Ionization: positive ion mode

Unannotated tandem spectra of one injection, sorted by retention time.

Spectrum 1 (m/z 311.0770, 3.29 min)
peak 92.0478 I=2
peak 108.0435 I=10
peak 154.0579 I=3
peak 156.0113 I=20
peak 156.0417 I=2
peak 156.0760 I=39
peak 157.0131 I=3
peak 157.0797 I=3
peak 173.0589 I=5
peak 218.0233 I=4
peak 236.0366 I=1
peak 245.1059 I=6
peak 246.1071 I=1
peak 311.0815 I=100

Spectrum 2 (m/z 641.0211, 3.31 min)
peak 219.0983 I=87
peak 229.0905 I=87
peak 331.0728 I=54
peak 333.0632 I=69
peak 349.0131 I=64
peak 360.0336 I=100
peak 412.1507 I=64
peak 477.0346 I=59
peak 477.0787 I=59
peak 487.4786 I=69
peak 572.9800 I=87
peak 577.8829 I=82
peak 620.9691 I=69
peak 622.0182 I=77

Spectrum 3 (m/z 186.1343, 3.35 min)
peak 75.0238 I=5
peak 93.0350 I=10
peak 95.0167 I=5
peak 117.0796 I=5
peak 125.0935 I=5
peak 127.0950 I=7
peak 137.0560 I=7
peak 145.1050 I=9
peak 163.1148 I=100
peak 164.1155 I=5
peak 165.1086 I=5
peak 181.1018 I=5
peak 181.1256 I=31
peak 182.1266 I=7

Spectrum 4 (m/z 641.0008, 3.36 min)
peak 145.0178 I=70
peak 220.9121 I=70
peak 266.1420 I=73
peak 300.9922 I=100
peak 370.1480 I=65
peak 417.0973 I=78
peak 439.0180 I=73
peak 490.0345 I=73
peak 512.2472 I=78
peak 536.0182 I=73
peak 537.1657 I=70
peak 543.9934 I=89
peak 582.0317 I=73
peak 602.0251 I=95

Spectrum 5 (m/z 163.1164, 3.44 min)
peak 79.0267 I=17
peak 86.0011 I=14
peak 95.0124 I=25
peak 105.0164 I=21
peak 128.0519 I=13
peak 137.0554 I=58
peak 141.0499 I=13
peak 143.0520 I=21
peak 145.1044 I=37
peak 149.0657 I=74
peak 151.0835 I=13
peak 160.0392 I=15
peak 160.0725 I=34
peak 163.1153 I=100

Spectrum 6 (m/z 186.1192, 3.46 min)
peak 75.0232 I=8
peak 83.0918 I=6
peak 84.9553 I=5
peak 93.0324 I=5
peak 117.0709 I=6
peak 127.0935 I=14
peak 145.0823 I=5
peak 145.1034 I=12
peak 146.1134 I=6
peak 150.1363 I=4
peak 163.1158 I=100
peak 164.1163 I=9
peak 165.1089 I=7
peak 181.1261 I=49

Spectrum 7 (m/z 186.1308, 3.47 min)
peak 79.0232 I=12
peak 99.0622 I=7
peak 129.1000 I=7
peak 139.0761 I=8
peak 145.1045 I=7
peak 153.0836 I=6
peak 163.0207 I=7
peak 163.1166 I=100
peak 164.0651 I=13
peak 164.1163 I=14
peak 173.0395 I=8
peak 181.1293 I=30
peak 182.1354 I=11
peak 186.1306 I=18

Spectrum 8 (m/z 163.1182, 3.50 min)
peak 77.0096 I=40
peak 86.9754 I=34
peak 93.0374 I=23
peak 95.0072 I=37
peak 110.0122 I=26
peak 115.0439 I=35
peak 119.0481 I=83
peak 125.9905 I=21
peak 128.0513 I=59
peak 137.0566 I=100
peak 151.0683 I=23
peak 160.0713 I=67
peak 163.1156 I=56

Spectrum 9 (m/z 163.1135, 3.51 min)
peak 79.0255 I=38
peak 101.0955 I=43
peak 116.0300 I=76
peak 117.0662 I=61
peak 122.0139 I=41
peak 123.0512 I=37
peak 134.9780 I=37
peak 137.0509 I=35
peak 138.0569 I=74
peak 140.0565 I=40
peak 145.1042 I=34
peak 149.0666 I=100
peak 152.0656 I=51
peak 163.1104 I=33

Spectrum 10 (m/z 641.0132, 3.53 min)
peak 84.0813 I=52
peak 209.9082 I=54
peak 257.1076 I=54
peak 314.0488 I=70
peak 348.1158 I=64
peak 379.9817 I=58
peak 380.6894 I=56
peak 488.9858 I=52
peak 502.1154 I=66
peak 503.0453 I=78
peak 543.5719 I=54
peak 602.0324 I=100
peak 603.0125 I=70
peak 641.0102 I=80

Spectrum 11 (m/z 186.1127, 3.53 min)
peak 79.0180 I=9
peak 89.0435 I=4
peak 95.0161 I=7
peak 99.0611 I=4
peak 107.0524 I=7
peak 127.0946 I=13
peak 155.1070 I=5
peak 162.0681 I=6
peak 163.1139 I=100
peak 164.0682 I=6
peak 164.1176 I=8
peak 165.1150 I=5
peak 181.0213 I=4
peak 181.1262 I=39

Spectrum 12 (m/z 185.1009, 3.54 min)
peak 76.9923 I=9
peak 79.0204 I=8
peak 86.9384 I=8
peak 100.9953 I=6
peak 121.0718 I=10
peak 129.0489 I=6
peak 129.9854 I=8
peak 145.1019 I=11
peak 155.0175 I=8
peak 163.1164 I=100
peak 164.1147 I=6
peak 164.1399 I=9
peak 180.1103 I=7
peak 181.1257 I=35

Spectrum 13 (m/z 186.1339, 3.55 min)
peak 75.0241 I=8
peak 93.0342 I=9
peak 123.1182 I=5
peak 123.9482 I=5
peak 127.0945 I=10
peak 138.0506 I=6
peak 145.1012 I=19
peak 152.0542 I=7
peak 163.1147 I=100
peak 164.1176 I=23
peak 180.2062 I=6
peak 181.1246 I=61
peak 183.0247 I=6
peak 186.1333 I=23

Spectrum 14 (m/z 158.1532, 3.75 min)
peak 84.9607 I=5
peak 102.0919 I=11
peak 106.9813 I=7
peak 107.0193 I=9
peak 123.0808 I=6
peak 125.0043 I=12
peak 139.0390 I=6
peak 140.0538 I=5
peak 141.0076 I=8
peak 141.0299 I=6
peak 145.0385 I=8
peak 158.1547 I=100

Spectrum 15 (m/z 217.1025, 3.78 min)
peak 83.0500 I=6
peak 99.0390 I=9
peak 110.9737 I=5
peak 148.9367 I=10
peak 152.9715 I=6
peak 158.0848 I=7
peak 158.1686 I=13
peak 173.0308 I=7
peak 183.0154 I=7
peak 192.9979 I=5
peak 195.0327 I=9
peak 199.1127 I=6
peak 211.1608 I=9
peak 217.1036 I=100

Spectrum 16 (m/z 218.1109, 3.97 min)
peak 83.0503 I=27
peak 127.0259 I=29
peak 128.9908 I=26
peak 172.0655 I=29
peak 174.0538 I=41
peak 181.1223 I=36
peak 183.0150 I=21
peak 203.0851 I=50
peak 215.0747 I=20
peak 218.1112 I=100

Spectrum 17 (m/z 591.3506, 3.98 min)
peak 179.0877 I=8
peak 191.0911 I=18
peak 233.1302 I=37
peak 263.0474 I=9
peak 278.1282 I=8
peak 278.1900 I=100
peak 279.1947 I=23
peak 280.1905 I=8
peak 367.0153 I=8
peak 385.1680 I=9
peak 535.0585 I=9
peak 536.0055 I=9
peak 548.0016 I=10
peak 588.8162 I=9

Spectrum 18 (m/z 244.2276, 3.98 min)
peak 100.0775 I=59
peak 145.0153 I=71
peak 153.1096 I=59
peak 175.1077 I=65
peak 202.2196 I=62
peak 207.0604 I=62
peak 220.0574 I=62
peak 225.1557 I=68
peak 226.1780 I=74
peak 226.2176 I=47
peak 227.2104 I=50
peak 228.2282 I=65
peak 233.0766 I=100
peak 235.9497 I=65

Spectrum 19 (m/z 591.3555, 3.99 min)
peak 105.0680 I=7
peak 191.0234 I=8
peak 191.0885 I=7
peak 225.1086 I=7
peak 233.1287 I=15
peak 278.1914 I=100
peak 279.1957 I=17
peak 298.9705 I=7
peak 327.0488 I=6
peak 355.0360 I=6
peak 404.9589 I=6
peak 440.8733 I=5
peak 440.9904 I=6
peak 544.0042 I=5

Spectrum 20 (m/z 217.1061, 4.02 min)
peak 121.0990 I=8
peak 129.0679 I=9
peak 147.9836 I=6
peak 174.9968 I=5
peak 181.1262 I=8
peak 184.1407 I=7
peak 185.9698 I=5
peak 191.0786 I=9
peak 200.1012 I=6
peak 202.0718 I=12
peak 203.0844 I=10
peak 209.0280 I=7
peak 215.0847 I=12
peak 217.1047 I=100

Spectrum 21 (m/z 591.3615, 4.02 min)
peak 117.0722 I=9
peak 179.0864 I=10
peak 192.0935 I=10
peak 233.1336 I=13
peak 247.0139 I=8
peak 278.1913 I=100
peak 279.1921 I=36
peak 280.0233 I=9
peak 281.0456 I=10
peak 297.1167 I=9
peak 309.7935 I=11
peak 317.0337 I=11
peak 521.0354 I=9
peak 547.0256 I=8

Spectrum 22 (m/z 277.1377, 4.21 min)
peak 79.0588 I=29
peak 97.1023 I=23
peak 117.0643 I=21
peak 147.0024 I=21
peak 149.0695 I=26
peak 178.0860 I=30
peak 179.0882 I=56
peak 191.0845 I=71
peak 205.0990 I=44
peak 217.0975 I=22
peak 218.1119 I=70
peak 233.1357 I=100
peak 234.1254 I=26
peak 242.0144 I=25

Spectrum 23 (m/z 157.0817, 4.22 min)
peak 92.9477 I=18
peak 99.0497 I=21
peak 102.0918 I=57
peak 107.0182 I=18
peak 109.1004 I=18
peak 118.0075 I=27
peak 124.0251 I=32
peak 139.1130 I=18
peak 151.9745 I=26
peak 155.0438 I=22
peak 157.0804 I=100

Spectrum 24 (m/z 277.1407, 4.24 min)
peak 84.0804 I=39
peak 91.0541 I=96
peak 117.0700 I=87
peak 142.0029 I=70
peak 179.0869 I=51
peak 191.0823 I=52
peak 199.0293 I=43
peak 203.0848 I=49
peak 233.1313 I=83
peak 234.1359 I=46
peak 243.2474 I=43
peak 248.1777 I=70
peak 253.0317 I=45
peak 277.1400 I=100

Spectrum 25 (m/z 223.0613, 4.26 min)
peak 85.0640 I=45
peak 90.9754 I=45
peak 149.0254 I=74
peak 165.0048 I=52
peak 169.9394 I=60
peak 176.9832 I=64
peak 190.9956 I=100
peak 192.9830 I=52
peak 199.0193 I=76
peak 207.0347 I=74
peak 208.0283 I=57
peak 210.0075 I=93
peak 211.0182 I=50
peak 216.9196 I=52

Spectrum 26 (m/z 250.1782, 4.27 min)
peak 93.0670 I=7
peak 99.0812 I=5
peak 115.1118 I=14
peak 157.0025 I=8
peak 157.0936 I=6
peak 175.1357 I=4
peak 188.1173 I=10
peak 205.1261 I=5
peak 240.9781 I=5
peak 247.0925 I=7
peak 248.1122 I=8
peak 250.1789 I=100

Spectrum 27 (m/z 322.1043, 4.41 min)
peak 99.9868 I=6
peak 107.0713 I=14
peak 135.0767 I=6
peak 145.0999 I=6
peak 159.0269 I=6
peak 164.0713 I=6
peak 231.0899 I=7
peak 261.1555 I=8
peak 263.1498 I=6
peak 277.1071 I=22
peak 281.0123 I=7
peak 282.9933 I=7
peak 320.2134 I=7
peak 322.1078 I=100

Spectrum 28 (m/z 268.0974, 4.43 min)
peak 139.1166 I=5
peak 156.0835 I=4
peak 163.0944 I=4
peak 163.1486 I=6
peak 175.0212 I=6
peak 182.0902 I=6
peak 184.1092 I=12
peak 185.1194 I=4
peak 195.1006 I=5
peak 212.1047 I=12
peak 249.0569 I=7
peak 251.1642 I=5
peak 251.2010 I=9
peak 268.0983 I=100

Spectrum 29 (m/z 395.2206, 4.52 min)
peak 123.0778 I=5
peak 144.0898 I=7
peak 177.0103 I=7
peak 221.9032 I=6
peak 222.0876 I=8
peak 232.1416 I=5
peak 263.0136 I=5
peak 295.2312 I=9
peak 340.2452 I=6
peak 362.9911 I=5
peak 377.0228 I=5
peak 381.9937 I=8
peak 388.2610 I=6
peak 395.2232 I=100

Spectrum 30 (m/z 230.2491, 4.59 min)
peak 89.0611 I=7
peak 143.0870 I=6
peak 161.0830 I=5
peak 174.9850 I=9
peak 189.0779 I=8
peak 191.0255 I=6
peak 197.0329 I=9
peak 197.1164 I=10
peak 198.0857 I=9
peak 206.0973 I=10
peak 213.1139 I=8
peak 216.9967 I=5
peak 218.0090 I=8
peak 230.2490 I=100

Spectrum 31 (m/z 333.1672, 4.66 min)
peak 77.0028 I=7
peak 133.0816 I=10
peak 149.0576 I=9
peak 169.0273 I=8
peak 207.0897 I=11
peak 233.0931 I=8
peak 243.0105 I=11
peak 277.1107 I=14
peak 311.1690 I=6
peak 331.2095 I=19
peak 333.1688 I=100

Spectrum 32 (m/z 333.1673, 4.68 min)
peak 91.0346 I=7
peak 115.0353 I=6
peak 159.0248 I=6
peak 171.0844 I=6
peak 214.0898 I=6
peak 235.0035 I=5
peak 244.9533 I=6
peak 278.1062 I=5
peak 292.1634 I=5
peak 314.1875 I=7
peak 317.1342 I=5
peak 317.2174 I=5
peak 331.1585 I=7
peak 333.1670 I=100

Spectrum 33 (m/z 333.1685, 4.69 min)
peak 133.0230 I=5
peak 133.0885 I=6
peak 188.0314 I=10
peak 231.0392 I=7
peak 231.1583 I=7
peak 232.0334 I=7
peak 243.0554 I=5
peak 286.9264 I=6
peak 291.1577 I=6
peak 293.1172 I=6
peak 309.0082 I=5
peak 311.1696 I=9
peak 317.0593 I=7
peak 333.1707 I=100

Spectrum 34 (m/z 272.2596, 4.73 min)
peak 99.0767 I=6
peak 117.9945 I=6
peak 136.0111 I=7
peak 143.0380 I=5
peak 177.0343 I=4
peak 193.0029 I=5
peak 200.9893 I=7
peak 215.0617 I=5
peak 244.1312 I=7
peak 254.2510 I=100
peak 255.2531 I=20
peak 256.1901 I=5
peak 256.2628 I=9
peak 272.2605 I=85

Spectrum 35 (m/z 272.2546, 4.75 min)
peak 83.0861 I=7
peak 111.0825 I=6
peak 123.0793 I=9
peak 133.9628 I=6
peak 146.0983 I=9
peak 155.1081 I=7
peak 179.1369 I=7
peak 211.0499 I=6
peak 219.0905 I=6
peak 253.1194 I=7
peak 254.2493 I=100
peak 255.2484 I=35
peak 256.2623 I=12
peak 257.0215 I=7

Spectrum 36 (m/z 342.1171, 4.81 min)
peak 121.0996 I=10
peak 184.1136 I=13
peak 268.0977 I=90
peak 277.0874 I=13
peak 286.1158 I=19
peak 298.0741 I=21
peak 314.0928 I=31
peak 325.2593 I=15
peak 328.1035 I=37
peak 329.1880 I=11
peak 333.1118 I=30
peak 334.0945 I=32
peak 335.0991 I=11
peak 342.1206 I=100

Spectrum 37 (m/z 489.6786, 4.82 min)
peak 184.1117 I=7
peak 212.1081 I=8
peak 268.0975 I=39
peak 269.0994 I=7
peak 276.0896 I=7
peak 294.1013 I=6
peak 314.0860 I=10
peak 316.0859 I=9
peak 328.1019 I=27
peak 333.1138 I=17
peak 334.0979 I=12
peak 342.1173 I=63
peak 343.1197 I=7
peak 489.6781 I=100

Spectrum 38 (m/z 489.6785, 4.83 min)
peak 184.1123 I=6
peak 212.1063 I=6
peak 268.0969 I=35
peak 269.1003 I=6
peak 276.0921 I=6
peak 294.1000 I=5
peak 314.0868 I=7
peak 316.0860 I=8
peak 328.1015 I=20
peak 333.1145 I=15
peak 334.0975 I=10
peak 342.1178 I=58
peak 343.1209 I=7
peak 489.6789 I=100

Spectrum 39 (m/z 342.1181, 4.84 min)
peak 184.1136 I=9
peak 212.1082 I=7
peak 268.0984 I=42
peak 276.0899 I=10
peak 294.0990 I=12
peak 298.0785 I=7
peak 314.0858 I=17
peak 316.0844 I=10
peak 328.1057 I=15
peak 333.1136 I=46
peak 333.3522 I=7
peak 334.0948 I=12
peak 334.1257 I=10
peak 342.1162 I=100

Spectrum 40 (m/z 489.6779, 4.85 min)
peak 184.1128 I=6
peak 268.0970 I=40
peak 269.1009 I=6
peak 276.0907 I=7
peak 294.1018 I=5
peak 314.0851 I=9
peak 316.0862 I=8
peak 328.1022 I=25
peak 333.1133 I=18
peak 334.0969 I=11
peak 342.1176 I=59
peak 343.1193 I=7
peak 388.1070 I=5
peak 489.6783 I=100

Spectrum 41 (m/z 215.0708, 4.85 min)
peak 100.9885 I=8
peak 103.0033 I=16
peak 113.0225 I=9
peak 169.0894 I=9
peak 175.0098 I=8
peak 183.1146 I=11
peak 184.1113 I=81
peak 184.9966 I=8
peak 185.1182 I=11
peak 190.0487 I=15
peak 197.8044 I=9
peak 204.0695 I=13
peak 212.1052 I=30
peak 215.0744 I=100

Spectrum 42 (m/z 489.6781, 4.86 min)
peak 184.1125 I=4
peak 212.1076 I=5
peak 268.0975 I=23
peak 269.0998 I=4
peak 276.0899 I=4
peak 294.1009 I=4
peak 314.0855 I=5
peak 316.0852 I=6
peak 328.1028 I=14
peak 333.1136 I=11
peak 334.0985 I=7
peak 342.1176 I=37
peak 343.1209 I=4
peak 489.6784 I=100

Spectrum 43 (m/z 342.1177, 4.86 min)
peak 184.1092 I=15
peak 212.1051 I=6
peak 268.0982 I=43
peak 286.1027 I=9
peak 294.1007 I=10
peak 309.0400 I=5
peak 314.0880 I=21
peak 316.0866 I=13
peak 325.2610 I=17
peak 328.0995 I=25
peak 329.1006 I=6
peak 333.1144 I=41
peak 334.1027 I=15
peak 342.1197 I=100

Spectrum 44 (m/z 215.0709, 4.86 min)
peak 91.0538 I=19
peak 103.0045 I=15
peak 184.1133 I=100
peak 190.0475 I=26
peak 197.0576 I=18
peak 199.0542 I=34
peak 200.0051 I=23
peak 200.1129 I=14
peak 204.0666 I=47
peak 206.0807 I=16
peak 206.2583 I=15
peak 212.1070 I=34
peak 213.0675 I=27
peak 215.0724 I=75

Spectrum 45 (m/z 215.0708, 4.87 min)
peak 100.9925 I=4
peak 107.0451 I=5
peak 139.0144 I=4
peak 182.0477 I=5
peak 184.1126 I=14
peak 190.0487 I=12
peak 197.1219 I=5
peak 204.0616 I=12
peak 206.0675 I=11
peak 207.0677 I=4
peak 209.8831 I=4
peak 212.1047 I=14
peak 212.1437 I=5
peak 215.0711 I=100

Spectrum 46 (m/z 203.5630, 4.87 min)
peak 111.1153 I=70
peak 116.9795 I=86
peak 154.0674 I=62
peak 180.9828 I=62
peak 184.1158 I=100
peak 184.1637 I=92
peak 184.9207 I=89

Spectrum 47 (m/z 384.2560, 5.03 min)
peak 117.9958 I=33
peak 136.0065 I=33
peak 173.0636 I=29
peak 183.0175 I=31
peak 189.0408 I=41
peak 201.9337 I=40
peak 215.1259 I=36
peak 234.0444 I=44
peak 305.0320 I=29
peak 307.0625 I=29
peak 365.0519 I=31
peak 382.2384 I=86
peak 382.2668 I=100
peak 384.2608 I=87

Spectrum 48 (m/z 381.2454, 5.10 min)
peak 97.0924 I=9
peak 98.9899 I=7
peak 149.0274 I=5
peak 195.0970 I=9
peak 227.0314 I=9
peak 319.1641 I=5
peak 331.2063 I=5
peak 343.1050 I=5
peak 343.2229 I=5
peak 351.6646 I=5
peak 379.2220 I=9
peak 381.2414 I=100

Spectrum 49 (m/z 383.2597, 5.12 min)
peak 102.0168 I=8
peak 113.0363 I=11
peak 146.9766 I=7
peak 168.1330 I=6
peak 217.0803 I=8
peak 221.0090 I=7
peak 233.1567 I=7
peak 289.1068 I=6
peak 331.2177 I=10
peak 349.9998 I=9
peak 353.1690 I=6
peak 361.3859 I=8
peak 381.2415 I=39
peak 383.2601 I=100

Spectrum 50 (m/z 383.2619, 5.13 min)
peak 123.1234 I=7
peak 135.0753 I=6
peak 196.0312 I=7
peak 211.0158 I=6
peak 219.0132 I=6
peak 258.1735 I=6
peak 259.1880 I=6
peak 323.1798 I=8
peak 331.9588 I=8
peak 334.0084 I=6
peak 351.0127 I=6
peak 379.2031 I=6
peak 381.2431 I=66
peak 383.2562 I=100

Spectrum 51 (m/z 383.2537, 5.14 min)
peak 233.0730 I=9
peak 247.9480 I=11
peak 264.0098 I=10
peak 265.1253 I=13
peak 291.1921 I=10
peak 296.2453 I=15
peak 311.2016 I=9
peak 311.9304 I=10
peak 337.1553 I=10
peak 340.2676 I=9
peak 360.0397 I=10
peak 368.0177 I=10
peak 369.0139 I=11
peak 381.2476 I=100

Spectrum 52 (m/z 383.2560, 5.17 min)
peak 79.0537 I=8
peak 133.0877 I=7
peak 209.0772 I=7
peak 223.1636 I=7
peak 231.9330 I=7
peak 297.1659 I=5
peak 318.1362 I=5
peak 340.0290 I=11
peak 341.1357 I=6
peak 353.0424 I=6
peak 361.1330 I=5
peak 381.2394 I=58
peak 381.2856 I=10
peak 383.2556 I=100

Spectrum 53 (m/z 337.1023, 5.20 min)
peak 148.0131 I=3
peak 212.9356 I=4
peak 219.0193 I=3
peak 232.0891 I=4
peak 247.1821 I=6
peak 270.0554 I=3
peak 277.1853 I=5
peak 285.1141 I=4
peak 286.1664 I=4
peak 294.0337 I=4
peak 308.0940 I=4
peak 328.1202 I=4
peak 335.2225 I=5
peak 337.1045 I=100

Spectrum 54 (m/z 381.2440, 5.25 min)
peak 154.9387 I=8
peak 161.0321 I=6
peak 175.0815 I=7
peak 233.1261 I=7
peak 249.1041 I=5
peak 255.1080 I=6
peak 283.0761 I=6
peak 293.0257 I=8
peak 326.0518 I=6
peak 339.0163 I=7
peak 358.0550 I=6
peak 363.2412 I=7
peak 363.3222 I=6
peak 381.2418 I=100

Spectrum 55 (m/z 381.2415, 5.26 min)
peak 80.9476 I=4
peak 108.0901 I=6
peak 117.9941 I=5
peak 172.0839 I=6
peak 184.9768 I=5
peak 202.9854 I=4
peak 300.0807 I=5
peak 301.1676 I=4
peak 339.1517 I=7
peak 351.0570 I=5
peak 352.0162 I=5
peak 373.0220 I=6
peak 379.1877 I=5
peak 381.2438 I=100

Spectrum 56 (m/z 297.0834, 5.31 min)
peak 83.0824 I=27
peak 135.1135 I=28
peak 168.0745 I=29
peak 184.1381 I=23
peak 219.1112 I=32
peak 221.1617 I=23
peak 225.0362 I=43
peak 226.0384 I=34
peak 227.0267 I=26
peak 229.0076 I=23
peak 257.1100 I=28
peak 257.2485 I=41
peak 283.0349 I=100
peak 284.0326 I=59

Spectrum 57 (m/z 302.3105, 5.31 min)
peak 159.0991 I=35
peak 235.0779 I=50
peak 236.8947 I=35
peak 239.1119 I=48
peak 242.2043 I=35
peak 245.1355 I=56
peak 258.2809 I=48
peak 271.0378 I=100
peak 282.2807 I=58
peak 287.0209 I=44

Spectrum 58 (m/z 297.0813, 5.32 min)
peak 109.0979 I=23
peak 161.1014 I=23
peak 169.0758 I=35
peak 200.9856 I=21
peak 258.1875 I=25
peak 265.0200 I=31
peak 265.0414 I=36
peak 266.0101 I=22
peak 266.9969 I=67
peak 267.9986 I=24
peak 281.0494 I=48
peak 283.0336 I=100
peak 284.0476 I=26
peak 293.0043 I=23

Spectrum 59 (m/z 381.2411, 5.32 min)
peak 101.0448 I=5
peak 115.9582 I=7
peak 165.1718 I=5
peak 177.1276 I=6
peak 220.9682 I=9
peak 230.1716 I=13
peak 308.0087 I=7
peak 331.2082 I=10
peak 339.0000 I=13
peak 341.2178 I=7
peak 345.2814 I=7
peak 351.0199 I=11
peak 361.2538 I=6
peak 381.2396 I=100

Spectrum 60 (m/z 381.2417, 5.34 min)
peak 85.0993 I=7
peak 118.0022 I=6
peak 134.0659 I=5
peak 176.9581 I=6
peak 193.0788 I=5
peak 214.9856 I=6
peak 233.0313 I=6
peak 287.0861 I=6
peak 301.1747 I=7
peak 334.0716 I=6
peak 353.1332 I=6
peak 363.1537 I=5
peak 365.2418 I=7
peak 381.2402 I=100

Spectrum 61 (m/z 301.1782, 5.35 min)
peak 88.0750 I=7
peak 143.0034 I=5
peak 169.0226 I=5
peak 189.1307 I=6
peak 224.0397 I=6
peak 237.0083 I=5
peak 261.9625 I=7
peak 269.1414 I=5
peak 281.2497 I=6
peak 282.2785 I=5
peak 285.0341 I=5
peak 297.1034 I=15
peak 299.1992 I=11
peak 301.1778 I=100

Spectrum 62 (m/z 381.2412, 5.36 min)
peak 95.0157 I=5
peak 136.0108 I=4
peak 147.1090 I=5
peak 155.0105 I=6
peak 191.1227 I=10
peak 209.1244 I=5
peak 215.0054 I=5
peak 276.9596 I=5
peak 279.0976 I=6
peak 287.0154 I=5
peak 321.0454 I=9
peak 357.0556 I=5
peak 367.2866 I=6
peak 381.2420 I=100

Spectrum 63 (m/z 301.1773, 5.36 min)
peak 109.0627 I=8
peak 133.0869 I=6
peak 167.0057 I=8
peak 182.9944 I=6
peak 224.0489 I=9
peak 254.8248 I=5
peak 279.0938 I=8
peak 281.1735 I=5
peak 282.0506 I=5
peak 282.2780 I=11
peak 297.0993 I=20
peak 299.1698 I=18
peak 299.2163 I=22
peak 301.1802 I=100

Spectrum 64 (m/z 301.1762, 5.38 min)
peak 133.0840 I=8
peak 177.1211 I=8
peak 186.0970 I=9
peak 205.0635 I=9
peak 256.0009 I=13
peak 258.1455 I=14
peak 258.2951 I=9
peak 282.2770 I=10
peak 283.1724 I=13
peak 284.2910 I=28
peak 297.1143 I=34
peak 299.1541 I=20
peak 299.1791 I=34
peak 301.1750 I=100

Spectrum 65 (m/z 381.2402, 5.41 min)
peak 116.9544 I=6
peak 213.0864 I=6
peak 227.0494 I=10
peak 276.1124 I=8
peak 283.0808 I=6
peak 290.1075 I=11
peak 305.0907 I=8
peak 357.0450 I=7
peak 360.2401 I=10
peak 363.2347 I=7
peak 363.3117 I=18
peak 379.1858 I=6
peak 379.2071 I=7
peak 381.2433 I=100

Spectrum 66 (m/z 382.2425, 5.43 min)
peak 99.0122 I=97
peak 154.0180 I=50
peak 229.0901 I=63
peak 235.0928 I=66
peak 262.1285 I=50
peak 267.0517 I=58
peak 267.9395 I=47
peak 282.1649 I=100
peak 305.1026 I=50
peak 360.9941 I=53
peak 366.3121 I=55
peak 369.0137 I=68
peak 370.0319 I=63
peak 375.9180 I=76

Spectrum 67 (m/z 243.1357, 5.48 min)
peak 145.0475 I=2
peak 146.0692 I=2
peak 183.0960 I=2
peak 191.1038 I=1
peak 192.9798 I=2
peak 207.2128 I=2
peak 225.1674 I=1
peak 234.0987 I=2
peak 240.1350 I=2
peak 241.0801 I=1
peak 243.1360 I=100

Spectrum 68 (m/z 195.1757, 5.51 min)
peak 125.9686 I=8
peak 139.1194 I=5
peak 168.0681 I=6
peak 179.1093 I=5
peak 180.0896 I=9
peak 195.1755 I=100

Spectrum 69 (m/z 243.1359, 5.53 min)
peak 132.9740 I=4
peak 152.0855 I=3
peak 166.1634 I=3
peak 167.1337 I=4
peak 188.1523 I=3
peak 209.1180 I=3
peak 215.1362 I=4
peak 217.0739 I=2
peak 230.1543 I=4
peak 233.9893 I=3
peak 243.1372 I=100

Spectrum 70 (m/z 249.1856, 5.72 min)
peak 83.0837 I=9
peak 110.9733 I=8
peak 193.1024 I=8
peak 193.1253 I=29
peak 215.1434 I=6
peak 239.1370 I=5
peak 249.1822 I=100

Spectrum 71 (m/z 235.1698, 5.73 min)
peak 118.9957 I=6
peak 129.0551 I=5
peak 166.0217 I=5
peak 179.1051 I=16
peak 185.0260 I=4
peak 192.0107 I=15
peak 204.0522 I=4
peak 215.1375 I=6
peak 223.1491 I=6
peak 230.8818 I=4
peak 235.1707 I=100

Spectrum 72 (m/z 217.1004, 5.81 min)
peak 97.1036 I=100
peak 128.9682 I=50
peak 133.9302 I=63
peak 134.8821 I=42
peak 160.0549 I=61
peak 172.0888 I=61
peak 173.0130 I=45
peak 193.0063 I=82
peak 211.0152 I=76
peak 211.0885 I=74
peak 215.0783 I=50

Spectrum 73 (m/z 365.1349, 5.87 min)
peak 117.9913 I=5
peak 167.0317 I=6
peak 168.0343 I=6
peak 175.0496 I=5
peak 202.1060 I=7
peak 214.9982 I=5
peak 247.1287 I=5
peak 253.2519 I=5
peak 268.0805 I=7
peak 305.1520 I=7
peak 324.0446 I=6
peak 330.2275 I=5
peak 363.2541 I=9
peak 365.1394 I=100

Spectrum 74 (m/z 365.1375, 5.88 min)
peak 98.9822 I=7
peak 120.0325 I=6
peak 121.0200 I=5
peak 185.0118 I=9
peak 222.7534 I=7
peak 276.1656 I=7
peak 277.0961 I=6
peak 293.1302 I=7
peak 293.2149 I=6
peak 347.2815 I=6
peak 352.2076 I=7
peak 363.2159 I=6
peak 363.2528 I=6
peak 365.1378 I=100

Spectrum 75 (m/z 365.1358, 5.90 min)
peak 117.9993 I=4
peak 133.0827 I=4
peak 192.9633 I=4
peak 201.1094 I=6
peak 203.9812 I=10
peak 212.0612 I=6
peak 219.1763 I=5
peak 263.1334 I=4
peak 265.1808 I=8
peak 321.1277 I=7
peak 346.2034 I=5
peak 355.0276 I=7
peak 363.2569 I=7
peak 365.1367 I=100

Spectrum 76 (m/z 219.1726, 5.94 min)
peak 129.1463 I=6
peak 146.0794 I=5
peak 146.1092 I=6
peak 149.1270 I=6
peak 162.0677 I=9
peak 183.0116 I=5
peak 185.0293 I=5
peak 186.1106 I=5
peak 188.1225 I=4
peak 189.1351 I=4
peak 190.0993 I=4
peak 203.1420 I=5
peak 213.9597 I=5
peak 219.1764 I=100

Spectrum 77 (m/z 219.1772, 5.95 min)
peak 114.0422 I=71
peak 148.0743 I=71
peak 161.1300 I=66
peak 162.1023 I=68
peak 189.1296 I=100
peak 195.0321 I=54
peak 195.0458 I=66
peak 200.1170 I=71
peak 201.0259 I=39
peak 203.1548 I=63
peak 206.0949 I=46

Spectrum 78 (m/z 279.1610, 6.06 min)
peak 79.0495 I=5
peak 105.0682 I=4
peak 149.0238 I=100
peak 149.0727 I=7
peak 149.1717 I=5
peak 150.0257 I=28
peak 167.0381 I=12
peak 173.0144 I=5
peak 191.0839 I=5
peak 205.0746 I=4
peak 205.1918 I=6
peak 251.0716 I=5
peak 261.2376 I=6
peak 274.9996 I=6

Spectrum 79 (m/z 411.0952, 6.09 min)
peak 153.0704 I=7
peak 155.0270 I=6
peak 317.9503 I=6
peak 328.9668 I=6
peak 333.6541 I=5
peak 354.1326 I=5
peak 354.7285 I=5
peak 355.1567 I=5
peak 381.1208 I=5
peak 389.7358 I=6
peak 393.3291 I=5
peak 405.2644 I=5
peak 409.2637 I=5
peak 411.0948 I=100

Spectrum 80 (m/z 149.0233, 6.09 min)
peak 84.0475 I=7
peak 89.0587 I=7
peak 94.0285 I=6
peak 122.0343 I=5
peak 128.0250 I=10
peak 130.0430 I=7
peak 149.0216 I=100

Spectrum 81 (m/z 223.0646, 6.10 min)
peak 137.0086 I=30
peak 141.0000 I=34
peak 164.0120 I=17
peak 191.0019 I=24
peak 191.1793 I=21
peak 196.9824 I=26
peak 204.0069 I=24
peak 209.0080 I=26
peak 223.0654 I=100

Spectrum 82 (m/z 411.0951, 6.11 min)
peak 222.9379 I=1
peak 227.0638 I=1
peak 228.0491 I=2
peak 256.0302 I=2
peak 265.0071 I=1
peak 265.2587 I=1
peak 291.0457 I=2
peak 303.0562 I=2
peak 307.1375 I=2
peak 313.2009 I=1
peak 321.0119 I=1
peak 364.0623 I=1
peak 388.2077 I=2
peak 411.0937 I=100

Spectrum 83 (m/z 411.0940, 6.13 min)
peak 99.9898 I=2
peak 100.0032 I=2
peak 134.9650 I=2
peak 149.0939 I=1
peak 193.0270 I=2
peak 206.0329 I=2
peak 224.0629 I=2
peak 313.2076 I=1
peak 314.0590 I=2
peak 325.2153 I=1
peak 333.0551 I=2
peak 395.1845 I=2
peak 409.2838 I=2
peak 411.0949 I=100

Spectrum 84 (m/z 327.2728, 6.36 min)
peak 75.0242 I=4
peak 95.0163 I=34
peak 145.0728 I=5
peak 153.1620 I=4
peak 185.1233 I=6
peak 204.1763 I=5
peak 223.1224 I=5
peak 270.1331 I=5
peak 310.3152 I=7
peak 312.7315 I=6
peak 321.1100 I=5
peak 325.2225 I=9
peak 325.2589 I=6
peak 327.2700 I=100

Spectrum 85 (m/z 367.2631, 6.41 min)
peak 87.0454 I=7
peak 118.0754 I=8
peak 128.0828 I=7
peak 209.1048 I=9
peak 210.9604 I=6
peak 212.1463 I=12
peak 226.1565 I=7
peak 242.1466 I=9
peak 250.8593 I=11
peak 280.1605 I=7
peak 322.1331 I=6
peak 365.1331 I=7
peak 365.1865 I=7
peak 367.2651 I=100

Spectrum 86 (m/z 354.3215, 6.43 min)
peak 75.0273 I=9
peak 95.0135 I=26
peak 113.0244 I=8
peak 131.0896 I=13
peak 148.0818 I=7
peak 157.1052 I=8
peak 160.1148 I=9
peak 313.2895 I=18
peak 331.3057 I=100
peak 332.3018 I=21
peak 335.2645 I=7
peak 350.3119 I=14
peak 352.2057 I=10
peak 354.3213 I=46

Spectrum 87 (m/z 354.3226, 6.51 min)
peak 75.0258 I=16
peak 93.0308 I=8
peak 95.0167 I=11
peak 131.0857 I=39
peak 219.0940 I=7
peak 225.2521 I=8
peak 295.2766 I=9
peak 297.2827 I=8
peak 313.2943 I=57
peak 314.2974 I=13
peak 331.3049 I=100
peak 331.3721 I=12
peak 332.2929 I=26
peak 352.1527 I=9

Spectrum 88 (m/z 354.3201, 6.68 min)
peak 75.0214 I=6
peak 85.1026 I=6
peak 95.0147 I=21
peak 117.0706 I=6
peak 131.0877 I=13
peak 159.1146 I=5
peak 301.2763 I=5
peak 313.2830 I=16
peak 314.2976 I=5
peak 331.3045 I=100
peak 332.3042 I=20
peak 337.3235 I=5
peak 349.3083 I=12
peak 354.3199 I=57

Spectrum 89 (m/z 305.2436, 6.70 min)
peak 171.0132 I=9
peak 173.1546 I=7
peak 189.0052 I=6
peak 212.1234 I=6
peak 215.0398 I=8
peak 221.1521 I=9
peak 223.1203 I=16
peak 240.8755 I=9
peak 247.0403 I=9
peak 269.1705 I=7
peak 303.1402 I=9
peak 305.2460 I=100

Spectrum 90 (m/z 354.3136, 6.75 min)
peak 77.0052 I=17
peak 95.0146 I=14
peak 107.0537 I=8
peak 127.0890 I=7
peak 147.0873 I=11
peak 313.2935 I=16
peak 314.2843 I=8
peak 315.2947 I=7
peak 331.3053 I=100
peak 332.3069 I=29
peak 332.7326 I=7
peak 332.8743 I=8
peak 349.3132 I=24
peak 350.3179 I=8

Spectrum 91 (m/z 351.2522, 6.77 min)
peak 75.0213 I=9
peak 93.0287 I=10
peak 103.0350 I=10
peak 109.0861 I=9
peak 186.0350 I=7
peak 269.1824 I=7
peak 290.9773 I=7
peak 313.2895 I=17
peak 331.3020 I=42
peak 347.8850 I=7
peak 349.1945 I=20
peak 349.2445 I=8
peak 349.3247 I=7
peak 351.2494 I=100
